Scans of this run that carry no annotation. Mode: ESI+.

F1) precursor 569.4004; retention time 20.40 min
569.403 (100), 567.565 (17), 232.115 (8), 228.133 (9), 227.958 (10), 204.085 (6), 189.014 (12), 158.964 (13), 156.137 (8), 136.084 (8), 133.083 (6), 105.034 (9), 90.977 (14), 89.059 (7)

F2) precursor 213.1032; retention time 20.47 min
213.101 (100), 199.082 (6), 198.079 (15), 171.090 (8), 171.047 (5), 170.082 (56), 169.076 (62), 155.067 (9), 144.079 (8), 118.070 (5), 117.057 (9), 115.066 (8), 111.081 (7), 80.947 (4)

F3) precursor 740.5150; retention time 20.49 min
740.516 (32), 698.477 (8), 697.475 (22), 600.503 (7), 599.499 (23), 578.523 (5), 577.521 (13), 164.009 (100), 145.997 (5), 120.967 (30), 95.085 (7), 81.069 (5), 69.069 (9), 57.069 (6)

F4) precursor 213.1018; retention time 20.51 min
213.101 (100), 199.084 (8), 198.079 (56), 181.089 (9), 170.083 (100), 169.075 (65), 168.069 (9), 158.062 (7), 156.063 (10), 153.045 (6), 144.081 (9), 138.048 (7), 123.091 (9), 93.054 (12)

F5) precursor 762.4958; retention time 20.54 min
762.497 (100), 714.398 (6), 622.787 (6), 506.262 (6), 226.952 (45), 218.920 (8), 216.922 (14), 167.981 (8), 158.968 (9), 157.959 (8), 156.957 (9), 124.939 (18), 90.976 (30), 80.948 (11)

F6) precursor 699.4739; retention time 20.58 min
699.471 (100), 342.835 (7), 292.931 (7), 242.949 (5), 230.933 (8), 226.951 (18), 199.129 (10), 176.073 (6), 158.971 (9), 156.957 (10), 128.951 (9), 106.950 (6), 90.977 (34), 72.044 (10)

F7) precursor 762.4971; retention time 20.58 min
762.497 (100), 463.217 (7), 430.922 (7), 226.953 (19), 216.923 (9), 216.020 (7), 185.991 (8), 168.989 (6), 167.981 (20), 162.046 (7), 158.965 (8), 130.064 (6), 124.938 (17), 90.976 (52)

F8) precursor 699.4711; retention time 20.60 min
699.474 (100), 629.854 (6), 369.958 (6), 362.927 (9), 360.912 (6), 351.182 (7), 292.928 (5), 282.896 (6), 226.949 (5), 198.129 (6), 176.065 (6), 175.139 (7), 156.955 (11), 90.977 (8)

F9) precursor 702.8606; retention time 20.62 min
700.976 (9), 563.497 (10), 512.880 (8), 430.909 (17), 362.928 (11), 294.936 (16), 227.959 (9), 226.951 (100), 187.124 (8), 158.964 (11), 131.071 (7), 118.973 (7), 90.977 (60), 87.043 (9)

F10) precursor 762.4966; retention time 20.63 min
762.496 (100), 674.989 (7), 226.953 (28), 226.019 (10), 224.013 (7), 216.924 (7), 184.077 (6), 167.979 (43), 158.966 (14), 156.953 (7), 147.002 (6), 142.948 (6), 124.937 (30), 90.976 (17)

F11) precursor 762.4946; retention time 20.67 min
762.495 (100), 719.447 (6), 338.178 (6), 332.134 (8), 226.951 (29), 218.919 (10), 167.980 (13), 158.970 (8), 156.954 (9), 142.948 (14), 124.939 (38), 90.976 (10), 89.059 (6), 80.947 (9)

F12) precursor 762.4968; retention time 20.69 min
762.497 (100), 740.173 (7), 327.237 (6), 232.899 (6), 226.950 (25), 216.908 (7), 182.979 (8), 167.983 (9), 133.062 (7), 124.938 (56), 90.977 (19), 82.944 (7), 80.947 (8), 69.070 (9)

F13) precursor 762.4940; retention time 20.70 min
762.495 (100), 760.634 (6), 575.509 (6), 474.927 (6), 226.954 (13), 216.922 (13), 167.979 (19), 158.962 (8), 133.086 (6), 124.938 (66), 90.977 (7), 82.944 (5), 81.074 (6), 81.031 (6)

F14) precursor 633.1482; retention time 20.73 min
633.149 (100), 631.591 (6), 566.133 (5), 495.403 (4), 388.306 (4), 310.322 (4), 294.940 (7), 226.952 (52), 224.941 (5), 158.963 (8), 156.955 (6), 117.090 (4), 90.977 (26), 87.078 (4)

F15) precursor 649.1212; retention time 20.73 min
647.432 (100), 521.364 (13), 378.899 (12), 370.345 (11), 292.929 (10), 262.130 (10), 229.145 (10), 226.950 (25), 191.031 (12), 174.939 (9), 158.963 (10), 115.075 (13), 109.076 (13), 101.057 (13)

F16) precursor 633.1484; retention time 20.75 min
633.148 (100), 500.239 (2), 495.401 (2), 360.923 (2), 356.078 (2), 293.937 (1), 226.952 (29), 224.942 (7), 224.066 (2), 207.031 (3), 194.116 (2), 158.963 (5), 156.955 (1), 90.976 (8)

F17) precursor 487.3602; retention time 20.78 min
487.360 (100), 429.319 (9), 298.156 (5), 262.155 (5), 224.942 (6), 216.922 (24), 214.994 (9), 206.096 (8), 166.118 (11), 156.955 (19), 148.983 (6), 117.030 (8), 90.977 (24), 80.947 (22)

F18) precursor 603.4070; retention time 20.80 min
603.406 (100), 469.312 (7), 431.927 (7), 277.177 (5), 265.961 (6), 255.159 (6), 233.135 (6), 226.953 (5), 219.117 (9), 156.951 (5), 155.070 (9), 121.100 (7), 69.073 (7), 59.048 (14)

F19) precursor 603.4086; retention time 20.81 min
603.406 (100), 536.346 (3), 459.214 (4), 429.276 (3), 244.126 (3), 226.948 (3), 216.924 (3), 194.995 (3), 184.927 (4), 181.004 (4), 175.029 (3), 165.985 (5), 90.978 (7), 89.059 (3)

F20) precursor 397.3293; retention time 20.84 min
397.329 (100), 379.313 (7), 355.350 (5), 341.271 (4), 242.196 (4), 210.108 (5), 194.115 (9), 188.095 (5), 169.088 (5), 122.060 (3), 108.041 (5), 101.071 (5), 86.098 (5), 81.017 (6)

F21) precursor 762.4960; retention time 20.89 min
762.497 (100), 480.253 (6), 420.887 (7), 357.149 (5), 327.227 (10), 226.951 (24), 216.923 (13), 198.972 (6), 184.924 (7), 182.980 (5), 167.979 (20), 158.968 (6), 124.938 (33), 90.976 (14)

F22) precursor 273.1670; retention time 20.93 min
273.168 (100), 258.129 (8), 256.116 (9), 193.164 (13), 172.075 (7), 159.066 (7), 156.950 (15), 145.053 (21), 130.065 (14), 80.945 (8)

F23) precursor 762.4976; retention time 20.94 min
762.498 (100), 720.468 (5), 299.179 (5), 226.950 (20), 185.990 (10), 184.895 (6), 182.980 (8), 167.981 (17), 124.937 (16), 102.074 (5), 95.084 (6), 90.978 (18), 71.981 (6), 67.053 (8)

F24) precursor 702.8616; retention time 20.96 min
655.482 (6), 565.291 (5), 337.025 (5), 294.940 (5), 226.952 (91), 224.942 (5), 218.925 (5), 172.112 (6), 162.051 (7), 158.964 (12), 156.955 (6), 90.977 (100), 81.017 (5), 64.976 (6)

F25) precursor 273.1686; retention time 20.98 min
273.166 (100), 195.138 (6), 173.080 (5), 167.107 (13), 159.069 (8)

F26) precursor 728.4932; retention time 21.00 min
728.492 (100), 589.520 (6), 563.377 (5), 456.934 (6), 320.956 (5), 251.105 (5), 234.127 (5), 226.951 (5), 190.120 (6), 184.986 (10), 156.953 (6), 90.977 (10), 64.985 (7), 55.054 (6)

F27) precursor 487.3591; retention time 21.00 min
487.357 (100), 352.678 (9), 304.198 (11), 295.226 (9), 292.930 (8), 226.954 (10), 224.944 (9), 216.922 (23), 208.110 (8), 157.084 (12), 156.957 (18), 117.069 (9), 90.977 (10), 80.948 (17)

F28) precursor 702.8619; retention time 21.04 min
688.442 (5), 294.941 (6), 292.917 (5), 248.133 (4), 226.952 (100), 158.964 (17), 156.955 (5), 147.066 (7), 126.003 (5), 97.100 (5), 90.977 (38)

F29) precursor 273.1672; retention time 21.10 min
273.166 (100), 243.092 (6), 229.169 (13), 205.049 (10), 203.150 (8), 172.077 (9), 137.071 (13), 120.988 (6), 120.045 (16), 115.049 (12), 100.078 (14), 82.942 (5), 80.948 (5)

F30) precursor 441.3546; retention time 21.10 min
441.355 (100), 439.408 (5), 397.132 (6), 326.283 (7), 300.177 (7), 248.931 (6), 233.171 (7), 232.095 (5), 228.176 (8), 161.117 (11), 134.099 (7), 107.968 (6), 107.073 (10), 105.069 (10)

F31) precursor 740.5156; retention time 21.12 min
740.516 (42), 698.480 (10), 697.475 (29), 599.500 (14), 578.524 (5), 577.515 (14), 164.008 (100), 145.998 (10), 120.966 (44), 95.086 (6), 69.069 (11), 67.055 (5), 57.070 (5), 55.055 (9)

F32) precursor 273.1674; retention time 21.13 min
273.166 (100), 214.163 (10), 191.146 (5), 175.063 (8), 149.089 (4), 120.045 (9), 90.974 (14), 80.949 (6)

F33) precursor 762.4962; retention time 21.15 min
762.499 (100), 506.261 (5), 367.323 (5), 294.943 (5), 284.912 (5), 284.897 (5), 252.984 (5), 226.952 (34), 216.924 (11), 182.978 (5), 167.981 (19), 124.937 (26), 90.977 (12), 80.947 (8)

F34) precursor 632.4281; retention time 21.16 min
632.426 (100), 534.466 (4), 362.926 (5), 360.912 (5), 305.102 (6), 294.943 (4), 292.932 (10), 226.951 (37), 224.940 (7), 161.117 (4), 158.964 (13), 156.955 (19), 122.073 (4), 90.977 (34)

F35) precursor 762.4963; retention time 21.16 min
762.498 (100), 432.931 (6), 226.951 (15), 218.917 (5), 185.076 (6), 179.001 (7), 167.980 (40), 158.963 (7), 142.936 (5), 128.954 (7), 124.938 (49), 90.977 (13), 89.059 (7), 73.048 (7)

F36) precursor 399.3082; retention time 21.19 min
399.309 (100), 356.198 (8), 230.194 (11), 196.019 (6), 165.114 (6), 156.952 (5), 136.077 (12), 130.066 (7), 123.942 (8), 97.103 (12), 95.059 (10), 94.027 (9), 81.018 (18), 80.948 (8)

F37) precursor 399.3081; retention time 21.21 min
399.308 (100), 282.128 (4), 264.145 (3), 211.133 (9), 150.085 (7), 136.071 (7), 128.951 (5), 125.020 (6), 98.104 (5), 94.028 (9), 81.018 (14), 73.028 (9)

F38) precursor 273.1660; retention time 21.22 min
273.170 (100), 232.125 (15), 232.090 (9), 204.970 (14), 174.077 (12), 172.075 (10), 159.067 (25), 95.085 (9), 55.054 (19)

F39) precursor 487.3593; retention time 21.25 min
487.359 (100), 226.952 (13), 224.948 (10), 216.922 (8), 194.114 (16), 166.116 (7), 165.115 (17), 158.966 (9), 156.955 (19), 108.988 (10), 90.975 (17), 85.103 (8), 81.017 (12), 80.949 (22)

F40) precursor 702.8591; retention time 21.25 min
700.670 (6), 362.921 (6), 346.166 (8), 292.928 (14), 252.985 (6), 238.157 (7), 226.951 (100), 189.100 (7), 158.964 (20), 156.956 (7), 90.976 (77), 89.060 (13), 81.030 (7), 59.061 (7)

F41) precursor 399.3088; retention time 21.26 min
399.307 (100), 345.199 (6), 340.114 (10), 339.181 (7), 330.241 (6), 327.230 (5), 210.104 (5), 193.109 (9), 189.057 (6), 165.118 (6), 122.058 (7), 95.032 (6), 90.977 (11), 69.071 (13)

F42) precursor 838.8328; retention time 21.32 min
572.842 (11), 496.900 (12), 430.914 (14), 362.927 (54), 332.910 (10), 294.943 (13), 292.927 (12), 269.088 (10), 226.951 (100), 198.981 (10), 158.964 (24), 156.954 (22), 90.977 (80), 64.976 (10)

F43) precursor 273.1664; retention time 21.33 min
273.167 (100), 197.120 (10), 174.129 (9), 151.075 (8), 148.086 (7), 142.938 (8), 124.086 (11), 117.056 (15), 93.068 (16), 79.053 (14), 62.061 (11)

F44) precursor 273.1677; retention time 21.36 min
273.167 (100), 160.813 (5), 130.066 (13), 124.111 (7), 90.047 (11), 80.949 (15)

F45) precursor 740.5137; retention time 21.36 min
740.516 (32), 699.479 (7), 698.480 (13), 697.473 (29), 600.499 (11), 599.502 (14), 577.517 (11), 194.114 (5), 165.112 (9), 164.008 (100), 120.966 (44), 109.102 (5), 71.085 (6), 69.069 (11)

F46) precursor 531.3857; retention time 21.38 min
531.387 (100), 432.361 (11), 334.252 (8), 293.213 (8), 226.951 (14), 215.063 (8), 200.869 (10), 199.132 (10), 196.111 (9), 191.076 (11), 134.100 (8), 106.949 (9), 95.086 (9), 81.069 (8)

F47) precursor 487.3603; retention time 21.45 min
487.360 (100), 485.394 (9), 485.373 (8), 416.335 (7), 292.931 (8), 282.901 (13), 226.952 (14), 216.922 (29), 158.962 (11), 156.955 (13), 90.976 (9), 81.020 (9), 80.948 (23), 59.060 (9)

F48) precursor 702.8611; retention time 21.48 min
362.927 (11), 294.940 (5), 292.931 (14), 226.952 (100), 224.944 (7), 158.964 (12), 156.955 (6), 133.085 (5), 90.976 (42)

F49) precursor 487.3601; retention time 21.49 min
487.361 (100), 403.318 (9), 280.206 (9), 226.952 (17), 216.922 (8), 194.119 (17), 189.100 (8), 165.113 (15), 158.963 (22), 156.954 (24), 101.074 (9), 90.977 (19), 81.015 (15), 80.948 (11)

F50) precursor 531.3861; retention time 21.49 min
531.388 (100), 404.332 (8), 334.255 (9), 328.231 (6), 263.169 (6), 249.149 (8), 226.956 (7), 218.910 (7), 196.109 (6), 192.036 (7), 175.037 (10), 158.961 (6), 132.986 (8), 90.980 (10)

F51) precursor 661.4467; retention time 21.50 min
661.446 (100), 548.167 (3), 333.213 (3), 320.023 (4), 291.118 (3), 263.157 (3), 255.057 (4), 184.982 (5), 158.964 (3), 140.078 (3), 136.062 (3), 98.983 (3), 59.049 (4), 57.033 (4)

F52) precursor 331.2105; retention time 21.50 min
331.213 (100), 300.162 (10), 285.151 (8), 273.133 (8), 271.965 (5), 265.112 (7), 222.127 (14), 206.186 (10), 176.983 (8), 171.106 (8), 161.022 (5), 158.096 (6), 156.956 (7), 98.988 (11)

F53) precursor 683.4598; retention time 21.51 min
683.461 (100), 681.692 (6), 662.429 (6), 572.404 (6), 487.413 (6), 261.070 (5), 246.061 (6), 226.953 (5), 224.941 (5), 216.930 (7), 207.137 (5), 158.962 (6), 90.977 (5), 80.946 (6)

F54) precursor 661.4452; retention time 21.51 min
661.447 (100), 659.638 (4), 646.542 (3), 593.369 (2), 388.947 (3), 320.960 (2), 252.973 (5), 227.131 (2), 164.920 (3), 139.073 (2), 117.091 (2), 101.074 (4), 95.083 (3), 90.976 (3)

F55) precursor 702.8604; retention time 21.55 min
474.368 (5), 362.925 (9), 360.918 (6), 302.975 (5), 294.935 (8), 293.930 (6), 292.929 (18), 266.188 (5), 226.952 (100), 158.965 (11), 156.954 (13), 133.086 (5), 90.977 (36), 89.058 (5)

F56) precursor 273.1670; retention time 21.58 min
273.167 (100), 237.184 (9), 159.068 (9), 144.080 (8), 124.086 (7), 80.950 (8), 68.012 (9)

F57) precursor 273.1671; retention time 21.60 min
273.167 (100), 241.138 (13), 196.109 (6), 172.075 (22), 146.060 (10), 111.118 (11)

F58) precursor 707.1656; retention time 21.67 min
707.165 (100), 705.588 (3), 698.140 (2), 308.903 (2), 282.051 (2), 266.873 (3), 254.951 (2), 232.899 (2), 226.953 (5), 226.060 (2), 221.084 (2), 174.129 (2), 90.977 (11), 73.048 (3)

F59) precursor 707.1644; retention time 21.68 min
707.166 (100), 641.514 (3), 626.908 (2), 485.139 (2), 407.215 (2), 387.180 (2), 298.090 (2), 284.052 (2), 226.951 (3), 207.037 (2), 172.927 (2), 90.977 (3), 80.948 (2), 73.046 (2)

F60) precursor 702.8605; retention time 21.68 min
362.928 (18), 355.072 (18), 341.018 (13), 292.930 (14), 281.050 (25), 267.000 (14), 226.953 (100), 223.065 (18), 208.033 (13), 207.032 (49), 158.963 (23), 156.954 (14), 90.976 (55), 73.047 (67)

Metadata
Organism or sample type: Pseudomonas aeruginosa
MS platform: timsTOF Pro
Method: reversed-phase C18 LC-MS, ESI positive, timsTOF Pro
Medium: LB medium
Time: grown to OD600 about 2
Extract: methanol
Material: bacterial cell pellet
Strain: isolate MHH16798
Data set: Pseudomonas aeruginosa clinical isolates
